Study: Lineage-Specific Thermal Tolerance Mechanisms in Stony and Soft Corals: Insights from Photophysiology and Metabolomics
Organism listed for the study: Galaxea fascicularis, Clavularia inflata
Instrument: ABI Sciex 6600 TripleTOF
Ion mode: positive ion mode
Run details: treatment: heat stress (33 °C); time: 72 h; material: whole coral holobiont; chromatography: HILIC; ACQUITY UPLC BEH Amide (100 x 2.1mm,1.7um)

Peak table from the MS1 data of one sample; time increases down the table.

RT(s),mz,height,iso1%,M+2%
525,140.002,7.6e6,-,-
525,112.062,4.0e6,-,-
525,125.025,9.1e5,-,-
525,100.051,6.5e6,-,-
527,124.024,6.8e6,-,-
529,143.036,1.1e6,-,-
529,305.700,8.4e5,36,-
531,321.913,2.3e6,16,-
531,170.092,1.8e6,-,-
534,112.062,4.0e6,-,-
535,124.024,6.2e6,-,-
535,101.035,1.5e6,-,-
543,126.078,8.4e6,-,-
543,112.062,4.1e6,4,-
553,83.060,5.8e6,-,-
553,112.062,4.3e6,-,-
554,126.077,8.8e6,-,-
554,140.002,7.0e6,-,-
556,112.062,4.0e6,-,-
559,116.046,1.7e6,-,-
559,112.062,4.2e6,-,-
560,140.002,7.2e6,-,-
560,124.024,6.3e6,-,-
561,277.110,1.2e7,15,4
561,179.074,1.0e7,11,5
561,99.044,7.3e6,5,-
561,171.066,4.1e6,12,-
561,117.055,3.9e6,6,-
561,139.059,1.7e6,-,-
564,142.035,7.6e6,-,-
565,83.060,6.1e6,-,-
566,189.160,9.1e6,9,-
566,144.102,6.7e6,8,-
566,146.118,3.0e6,-,-
566,174.124,2.5e6,-,-
566,176.128,1.2e6,-,-
573,100.051,7.0e6,-,-
573,83.060,6.2e6,-,-
573,126.077,8.9e6,-,-
574,112.062,4.3e6,-,-
574,158.012,1.7e6,-,-
576,161.100,1.0e7,-,-
576,142.035,7.9e6,4,17
576,174.124,1.7e6,-,-
576,160.105,1.2e6,-,-
576,182.078,1.1e6,-,-
577,140.002,7.3e6,-,-
577,158.118,1.5e6,-,-
577,160.104,9.5e5,-,-
577,174.112,9.2e5,-,-
579,126.078,8.8e6,-,-
579,124.024,6.1e6,-,-
580,183.061,2.0e6,-,-
581,160.046,1.4e6,-,-
582,140.002,7.6e6,-,-
583,118.086,6.6e6,7,-
583,104.107,3.8e6,-,-
583,162.112,3.1e6,6,-
583,146.118,2.6e6,-,-
583,174.124,2.0e6,-,-
583,202.107,2.0e6,9,-
583,132.102,1.6e6,-,-
583,176.128,8.9e5,-,-
583,166.087,8.2e5,-,-
584,112.062,4.5e6,-,-
585,126.078,9.2e6,-,-
587,126.078,8.8e6,-,-
587,122.081,9.5e5,-,-
589,83.061,6.7e6,-,-
591,663.455,9.3e5,39,-
595,126.078,8.7e6,-,-
595,83.061,8.4e6,-,-
597,128.954,1.4e6,-,-
598,83.060,9.8e6,-,-
601,122.071,7.6e6,-,-
602,112.062,5.1e6,-,-
604,800.603,4.8e6,50,-
604,553.331,1.8e6,39,-
604,570.398,1.4e6,-,-
605,126.077,1.0e7,-,-
605,297.185,5.6e6,24,-
605,315.195,2.2e6,25,-
605,419.254,8.4e5,-,-
608,562.374,6.5e6,34,-
608,112.062,6.0e6,-,-
608,299.200,2.7e6,18,-
608,600.365,1.6e6,27,-
608,583.339,1.3e6,-,-
608,269.226,9.1e5,-,-
608,725.413,9.0e5,-,-
609,126.077,1.2e7,-,-
611,298.274,2.7e6,17,-
611,274.274,1.6e6,-,-
611,280.263,1.5e6,21,-
611,320.256,1.4e6,20,-
611,312.253,8.3e5,-,-
612,796.622,2.3e6,-,-
612,585.365,1.5e6,-,-
612,801.607,1.5e6,-,-
612,302.305,8.5e5,-,-
614,151.035,2.8e6,-,-
617,128.954,1.6e6,-,-
618,111.067,1.2e7,-,-
625,165.991,1.1e6,-,-
632,112.062,6.0e6,-,-
635,207.017,9.6e5,-,-
642,140.986,1.2e6,-,-
649,112.062,5.5e6,-,-
666,112.062,6.0e6,-,-
692,112.062,6.3e6,-,-
